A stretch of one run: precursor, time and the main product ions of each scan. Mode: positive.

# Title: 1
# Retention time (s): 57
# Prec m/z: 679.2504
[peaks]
163.078 (52)
164.922 (38)
243.094 (20)
285.076 (43)
300.126 (55)
337.100 (365)
338.099 (91)
365.059 (92)
365.135 (999)
365.196 (48)
365.231 (40)
366.054 (27)
366.088 (34)
366.139 (172)
367.145 (39)
395.105 (48)

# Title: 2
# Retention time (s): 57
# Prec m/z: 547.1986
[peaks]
202.099 (30)
204.058 (34)
233.076 (132)
240.784 (27)
263.102 (39)
304.130 (33)
306.203 (26)
326.099 (29)
332.034 (30)
336.991 (29)
337.106 (999)
338.115 (105)
365.083 (27)
366.028 (21)
366.144 (24)
373.209 (45)
378.985 (33)

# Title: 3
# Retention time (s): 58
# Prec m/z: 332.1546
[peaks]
95.047 (75)
105.029 (84)
149.059 (999)
149.083 (101)
150.068 (99)
151.063 (92)
163.073 (119)
198.176 (106)
233.071 (105)
269.072 (66)
287.057 (61)
296.280 (87)
314.159 (51)
326.977 (52)

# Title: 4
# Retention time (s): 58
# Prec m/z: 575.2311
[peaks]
163.092 (153)
232.172 (214)
233.077 (354)
235.003 (233)
243.101 (160)
261.115 (744)
337.110 (798)
338.103 (418)
339.149 (128)
365.092 (246)
365.135 (999)
366.113 (390)
366.194 (61)
367.145 (86)

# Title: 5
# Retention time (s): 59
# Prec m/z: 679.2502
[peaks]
284.167 (44)
337.040 (23)
337.106 (999)
337.673 (23)
337.752 (23)
338.115 (121)
339.119 (36)
362.231 (29)
365.069 (175)
365.138 (979)
366.126 (155)
366.153 (168)
369.064 (75)
486.113 (32)
662.284 (33)
676.065 (41)

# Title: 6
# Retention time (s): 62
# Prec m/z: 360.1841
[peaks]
163.074 (999)
181.954 (44)
182.034 (82)
203.066 (104)
331.222 (97)
343.150 (56)
345.113 (82)

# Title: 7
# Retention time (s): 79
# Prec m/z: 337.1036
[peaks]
336.987 (50)
337.051 (125)
337.102 (999)

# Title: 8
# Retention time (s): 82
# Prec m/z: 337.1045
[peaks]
335.853 (20)
336.096 (61)
337.000 (94)
337.031 (110)
337.104 (999)
337.200 (14)

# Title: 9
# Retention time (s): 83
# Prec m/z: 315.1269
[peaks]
105.042 (135)
109.962 (48)
141.082 (193)
149.062 (999)
150.048 (99)

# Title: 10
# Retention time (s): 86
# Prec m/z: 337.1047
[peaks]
242.075 (18)
337.106 (999)

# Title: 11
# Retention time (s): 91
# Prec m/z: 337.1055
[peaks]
139.026 (999)
166.045 (892)
311.059 (321)
316.036 (820)
335.214 (749)

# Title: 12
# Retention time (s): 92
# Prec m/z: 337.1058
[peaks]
337.102 (999)

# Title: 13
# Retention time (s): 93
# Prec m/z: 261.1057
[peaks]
124.086 (999)

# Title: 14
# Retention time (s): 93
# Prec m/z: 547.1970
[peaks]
231.177 (73)
232.171 (93)
233.079 (154)
336.979 (73)
337.104 (999)
338.058 (50)
338.105 (120)
339.103 (29)
340.104 (58)
375.981 (85)
391.069 (55)
455.148 (50)
475.094 (64)

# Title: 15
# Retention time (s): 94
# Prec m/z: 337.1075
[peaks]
302.194 (57)
337.110 (999)

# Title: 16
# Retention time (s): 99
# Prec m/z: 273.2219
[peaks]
98.101 (216)
138.062 (60)
257.138 (156)
273.219 (999)

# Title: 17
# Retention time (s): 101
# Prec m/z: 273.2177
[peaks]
84.089 (165)
86.086 (108)
98.100 (128)
142.095 (163)
159.116 (96)
160.106 (128)
273.220 (999)

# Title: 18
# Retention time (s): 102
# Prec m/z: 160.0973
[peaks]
99.083 (276)
142.089 (309)
143.095 (159)
144.056 (142)
160.099 (999)

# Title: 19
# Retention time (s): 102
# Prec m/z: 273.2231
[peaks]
84.081 (38)
86.093 (645)
157.076 (196)
159.068 (126)
163.075 (202)
188.088 (126)
273.220 (999)

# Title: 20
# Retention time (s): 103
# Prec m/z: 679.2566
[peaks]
286.163 (75)
325.049 (87)
334.191 (79)
337.042 (135)
337.110 (685)
338.067 (152)
338.132 (106)
363.375 (25)
364.325 (54)
365.047 (50)
365.085 (147)
365.132 (999)
366.013 (67)
366.137 (343)
367.116 (100)
367.150 (116)
373.078 (77)
387.058 (79)
490.202 (52)
512.147 (23)
658.552 (37)

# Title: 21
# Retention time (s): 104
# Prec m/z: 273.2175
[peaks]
84.084 (120)
86.084 (179)
86.100 (109)
142.077 (74)
231.168 (114)
244.091 (101)
255.208 (129)
256.182 (61)
256.198 (79)
260.937 (39)
271.151 (116)
273.221 (999)

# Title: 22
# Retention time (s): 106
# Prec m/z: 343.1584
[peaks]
105.037 (93)
116.076 (98)
160.166 (82)
163.077 (999)
164.073 (48)
182.049 (34)
182.074 (167)
182.095 (144)
184.084 (123)
201.018 (126)
212.099 (125)
327.158 (78)
341.067 (68)
341.197 (80)
341.231 (93)

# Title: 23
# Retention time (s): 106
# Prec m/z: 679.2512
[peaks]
301.038 (53)
306.053 (34)
315.113 (48)
325.328 (29)
337.037 (61)
337.104 (304)
338.104 (150)
339.040 (29)
365.132 (999)
366.106 (54)
366.138 (108)
367.144 (51)

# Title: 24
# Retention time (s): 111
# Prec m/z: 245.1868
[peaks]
145.134 (139)
156.092 (191)
169.073 (183)
190.069 (96)
203.034 (92)
209.163 (179)
219.046 (163)
228.144 (191)
228.170 (139)
245.189 (999)

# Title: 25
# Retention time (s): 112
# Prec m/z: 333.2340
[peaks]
105.043 (568)
149.040 (338)
149.062 (999)
170.032 (195)
237.204 (195)
238.182 (258)
256.199 (160)
262.173 (249)
274.209 (155)
316.220 (164)
331.214 (129)

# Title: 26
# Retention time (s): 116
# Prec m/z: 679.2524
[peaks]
185.122 (60)
207.063 (53)
237.042 (60)
238.139 (69)
257.094 (52)
258.180 (55)
319.077 (35)
337.043 (140)
337.103 (742)
338.114 (135)
365.056 (80)
365.135 (999)
365.197 (74)
365.867 (41)
366.139 (189)
367.114 (49)
491.053 (74)
501.168 (38)
524.293 (43)
534.083 (34)
645.324 (35)
677.155 (31)

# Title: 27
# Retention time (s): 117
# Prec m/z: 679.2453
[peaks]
229.009 (64)
241.074 (32)
244.098 (31)
258.127 (35)
285.060 (57)
298.302 (32)
324.033 (46)
337.103 (417)
338.107 (178)
339.126 (45)
365.056 (22)
365.134 (999)
366.097 (33)
366.141 (294)
367.080 (68)
367.137 (53)
376.029 (52)
438.487 (29)
473.139 (26)
592.255 (30)

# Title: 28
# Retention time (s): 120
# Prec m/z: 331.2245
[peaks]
109.023 (201)
128.029 (195)
128.076 (239)
149.060 (691)
165.015 (126)
186.142 (104)
188.120 (122)
270.217 (129)
310.193 (35)
314.086 (107)
314.210 (210)
315.135 (122)
331.228 (999)

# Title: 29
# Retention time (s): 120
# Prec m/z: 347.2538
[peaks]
86.104 (136)
108.044 (160)
109.035 (79)
179.107 (67)
188.124 (121)
204.066 (133)
213.104 (160)
223.242 (44)
247.998 (99)
253.195 (138)
266.175 (104)
270.146 (106)
286.254 (150)
301.109 (116)
347.251 (999)

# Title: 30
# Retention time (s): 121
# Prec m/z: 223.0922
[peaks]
121.040 (203)
121.068 (265)
164.072 (999)
204.148 (179)
206.031 (137)
206.066 (137)
206.114 (125)

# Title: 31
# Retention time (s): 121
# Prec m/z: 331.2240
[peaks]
99.046 (198)
105.022 (195)
106.035 (181)
128.068 (237)
149.054 (999)
209.106 (178)
215.142 (195)
234.134 (112)
261.045 (168)
270.117 (129)
270.217 (89)
287.176 (66)
313.148 (135)
314.175 (112)
314.206 (125)
316.138 (270)

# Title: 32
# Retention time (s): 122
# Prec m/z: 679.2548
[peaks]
225.140 (77)
244.094 (80)
303.078 (64)
318.978 (52)
328.130 (56)
337.103 (776)
338.099 (180)
339.116 (30)
365.002 (42)
365.059 (147)
365.129 (999)
366.074 (94)
366.135 (350)
368.418 (29)
392.041 (43)
400.082 (73)
441.052 (48)
538.554 (21)
677.166 (31)

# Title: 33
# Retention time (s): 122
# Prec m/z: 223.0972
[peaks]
206.119 (999)
206.242 (292)

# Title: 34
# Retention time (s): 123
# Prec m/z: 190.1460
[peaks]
91.057 (76)
95.086 (71)
112.110 (86)
130.122 (190)
163.065 (58)
172.137 (194)
173.124 (105)
190.144 (999)

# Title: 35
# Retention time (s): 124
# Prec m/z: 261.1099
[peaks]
93.068 (203)
225.183 (609)
243.090 (779)
244.178 (999)

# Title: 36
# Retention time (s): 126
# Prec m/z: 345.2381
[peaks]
86.102 (396)
95.855 (214)
103.128 (256)
142.029 (262)
163.053 (219)
163.076 (999)
183.062 (283)
183.099 (310)
211.080 (283)
227.175 (208)
229.149 (337)
253.180 (224)
268.190 (278)
271.192 (331)
282.182 (289)
295.099 (315)
301.134 (433)
327.216 (305)
328.218 (353)
330.148 (240)
343.221 (214)
343.310 (267)

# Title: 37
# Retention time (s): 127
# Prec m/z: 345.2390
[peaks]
116.066 (404)
117.070 (393)
118.089 (422)
142.089 (271)
163.042 (393)
163.073 (999)
164.081 (329)
170.151 (323)
183.070 (341)
184.069 (254)
193.103 (289)
200.141 (381)
202.083 (300)
209.121 (283)
258.068 (271)
270.116 (306)
274.113 (369)
285.058 (260)
299.207 (439)
328.217 (422)
343.152 (289)
343.186 (346)

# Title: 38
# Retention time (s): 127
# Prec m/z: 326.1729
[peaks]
163.153 (54)
209.093 (47)
216.118 (52)
232.935 (22)
235.049 (35)
236.107 (92)
252.157 (64)
253.156 (47)
265.094 (38)
265.161 (61)
280.163 (320)
281.172 (129)
296.138 (33)
326.170 (999)

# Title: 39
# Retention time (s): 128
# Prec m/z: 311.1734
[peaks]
110.070 (279)
144.072 (48)
156.021 (40)
156.077 (299)
157.081 (50)
178.056 (44)
206.111 (39)
224.010 (41)
224.075 (108)
224.137 (35)
228.030 (32)
232.125 (38)
247.146 (25)
247.187 (28)
248.161 (48)
265.160 (37)
281.138 (40)
293.146 (44)
294.171 (29)
309.134 (52)
309.167 (33)
311.178 (999)

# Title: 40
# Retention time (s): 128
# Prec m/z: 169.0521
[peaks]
99.015 (149)
112.085 (109)
126.032 (114)
154.027 (91)
156.067 (185)
169.051 (999)

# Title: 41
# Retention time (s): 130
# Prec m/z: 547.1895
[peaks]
105.028 (65)
126.124 (60)
167.047 (45)
202.156 (75)
204.162 (271)
205.017 (49)
222.134 (47)
233.058 (72)
233.082 (195)
234.064 (83)
235.080 (55)
253.089 (60)
254.002 (60)
289.131 (45)
299.171 (49)
336.104 (74)
337.035 (106)
337.103 (999)
338.100 (188)
339.113 (64)
365.117 (63)
453.001 (47)

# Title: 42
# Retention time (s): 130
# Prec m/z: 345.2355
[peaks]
105.033 (102)
153.053 (87)
163.020 (75)
163.056 (220)
163.083 (149)
164.085 (82)
164.147 (24)
168.051 (135)
170.043 (120)
181.044 (91)
183.032 (40)
183.102 (109)
185.024 (78)
185.083 (999)
186.066 (111)
187.116 (158)
195.008 (84)
199.064 (75)
221.055 (107)
325.180 (71)
327.086 (95)
329.105 (84)

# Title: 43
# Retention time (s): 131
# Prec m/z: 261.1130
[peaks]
120.081 (801)
132.062 (456)
133.104 (999)
146.048 (616)
157.081 (703)
184.143 (863)
187.136 (727)
202.147 (530)
209.121 (555)
216.073 (740)
242.174 (506)

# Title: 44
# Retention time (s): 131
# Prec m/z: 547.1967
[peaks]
137.059 (56)
185.083 (56)
202.143 (67)
204.132 (43)
231.051 (61)
232.102 (65)
233.065 (220)
255.116 (55)
266.019 (50)
285.010 (82)
285.167 (55)
327.062 (43)
330.208 (54)
336.979 (69)
337.022 (70)
337.103 (999)
338.000 (48)
338.109 (259)
339.070 (53)
370.270 (48)
372.059 (44)
457.120 (48)

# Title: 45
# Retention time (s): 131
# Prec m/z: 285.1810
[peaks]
84.091 (33)
85.066 (177)
116.073 (107)
135.102 (134)
168.117 (105)
177.133 (95)
205.171 (47)
207.949 (109)
219.145 (213)
220.130 (43)
229.064 (70)
230.110 (109)
239.013 (74)
248.234 (66)
249.161 (215)
253.077 (70)
267.163 (116)
283.164 (99)
285.184 (999)

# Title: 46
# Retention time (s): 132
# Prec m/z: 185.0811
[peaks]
110.026 (182)
125.059 (193)
153.028 (171)
153.046 (289)
154.044 (114)
168.041 (109)
169.050 (114)
185.084 (999)

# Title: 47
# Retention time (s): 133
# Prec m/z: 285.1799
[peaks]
89.059 (554)
110.113 (465)
115.077 (999)
116.079 (514)
157.120 (672)
164.091 (366)
165.086 (336)
171.031 (356)
173.158 (485)
177.123 (495)
184.111 (475)
213.005 (435)
225.096 (455)
235.028 (396)
239.052 (604)
253.081 (406)
265.160 (485)
266.121 (376)
266.255 (672)
267.187 (534)
283.142 (475)
283.260 (514)

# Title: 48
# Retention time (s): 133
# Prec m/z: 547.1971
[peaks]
198.078 (78)
198.109 (47)
202.058 (31)
211.096 (50)
233.081 (139)
234.153 (39)
243.028 (41)
261.052 (46)
267.062 (36)
332.131 (32)
333.994 (40)
337.037 (29)
337.105 (999)
337.208 (41)
338.109 (159)
339.126 (52)
365.142 (34)
367.148 (40)
412.143 (44)
502.164 (34)
544.217 (38)
544.247 (34)

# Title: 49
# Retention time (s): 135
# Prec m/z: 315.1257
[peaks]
102.077 (70)
105.033 (214)
106.024 (136)
123.114 (79)
149.035 (178)
149.060 (999)
150.063 (148)
182.064 (65)
185.091 (65)
206.030 (54)
212.127 (53)
215.152 (94)
227.098 (114)
234.142 (58)
239.159 (74)
251.084 (55)
255.126 (100)
259.044 (67)
298.135 (67)
298.211 (55)
307.198 (69)
313.169 (75)

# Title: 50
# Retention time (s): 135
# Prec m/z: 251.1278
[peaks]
170.120 (999)
181.124 (907)
215.148 (666)
220.129 (833)
229.058 (463)
232.138 (999)
234.153 (592)
242.002 (962)
243.112 (851)

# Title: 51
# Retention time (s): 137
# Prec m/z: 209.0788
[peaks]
131.088 (62)
144.991 (77)
149.048 (57)
149.066 (70)
190.079 (29)
190.124 (276)
190.830 (22)
191.094 (53)
193.117 (73)
207.144 (40)
209.077 (999)

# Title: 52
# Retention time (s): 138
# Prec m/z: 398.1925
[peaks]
142.068 (80)
173.093 (54)
184.070 (62)
194.085 (75)
196.072 (77)
198.081 (76)
209.073 (57)
213.177 (77)
226.071 (63)
244.147 (61)
253.141 (68)
258.151 (77)
290.176 (64)
306.186 (70)
316.170 (139)
329.134 (60)
349.219 (69)
352.186 (187)
355.689 (82)
380.199 (53)
381.156 (55)
398.193 (999)

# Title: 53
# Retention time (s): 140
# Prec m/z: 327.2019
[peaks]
89.061 (699)
133.078 (537)
167.072 (207)
167.153 (251)
168.162 (246)
177.010 (280)
177.090 (202)
177.111 (453)
198.154 (261)
224.125 (221)
226.148 (335)
262.056 (266)
277.095 (280)
283.143 (231)
291.128 (251)
292.150 (280)
304.094 (192)
308.178 (256)
311.223 (320)
325.183 (202)
325.210 (231)
327.206 (999)

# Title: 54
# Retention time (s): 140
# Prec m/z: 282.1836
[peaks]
86.079 (155)
95.021 (359)
95.060 (999)
111.076 (215)
127.138 (341)
149.132 (443)
163.149 (120)
166.113 (293)
171.134 (138)
181.147 (329)
184.107 (299)
191.133 (347)
195.091 (269)
224.110 (275)
235.057 (341)
235.131 (323)
245.204 (239)
247.244 (550)
253.091 (383)
263.227 (275)
265.172 (353)
265.249 (251)

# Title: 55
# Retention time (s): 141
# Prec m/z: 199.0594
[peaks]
105.121 (79)
124.049 (121)
140.050 (118)
155.048 (188)
155.071 (361)
171.180 (118)
181.030 (216)
181.075 (134)
184.172 (340)
199.057 (999)

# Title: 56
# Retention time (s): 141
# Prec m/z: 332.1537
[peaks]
105.036 (162)
107.015 (123)
107.046 (147)
131.023 (151)
131.043 (101)
133.066 (123)
149.014 (136)
149.035 (371)
149.062 (999)
149.995 (143)
159.075 (99)
161.021 (114)
163.069 (114)
164.093 (97)
166.086 (123)
187.098 (119)
215.130 (147)
225.164 (114)
234.155 (132)
241.182 (125)
295.203 (123)
316.225 (151)

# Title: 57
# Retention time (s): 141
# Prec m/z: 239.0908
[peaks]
163.081 (481)
165.129 (155)
176.148 (148)
196.093 (151)
205.037 (175)
221.131 (203)
239.089 (999)

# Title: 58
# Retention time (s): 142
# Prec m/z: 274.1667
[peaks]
88.041 (795)
88.072 (638)
102.059 (493)
130.092 (590)
180.135 (493)
193.124 (457)
198.157 (999)
200.040 (674)
205.069 (409)
212.125 (373)
216.158 (674)
222.148 (710)
232.008 (867)
240.114 (337)
256.194 (638)
258.135 (253)

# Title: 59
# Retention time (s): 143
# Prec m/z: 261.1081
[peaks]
100.035 (173)
109.100 (219)
120.085 (433)
132.099 (233)
146.033 (292)
146.048 (274)
157.053 (173)
160.080 (497)
162.039 (219)
163.066 (223)
179.087 (228)
188.066 (488)
202.146 (182)
204.122 (242)
214.178 (196)
226.142 (155)
243.131 (324)
243.162 (223)
243.195 (999)
244.147 (264)
245.088 (219)
259.199 (296)

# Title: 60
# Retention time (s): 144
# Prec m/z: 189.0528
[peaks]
85.065 (794)
87.041 (705)
96.092 (999)
114.058 (544)
144.127 (662)
161.073 (882)
170.085 (456)
170.107 (867)
171.108 (426)
173.058 (999)

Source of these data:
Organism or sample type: Homo sapiens
Mass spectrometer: maXis
Preparation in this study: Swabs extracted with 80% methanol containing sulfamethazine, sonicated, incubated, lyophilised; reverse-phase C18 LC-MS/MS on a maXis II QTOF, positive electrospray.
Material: skin swab
Clinical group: deceased
Treatment: decomposition of donor body outdoors
Extract: 80% methanol
Method: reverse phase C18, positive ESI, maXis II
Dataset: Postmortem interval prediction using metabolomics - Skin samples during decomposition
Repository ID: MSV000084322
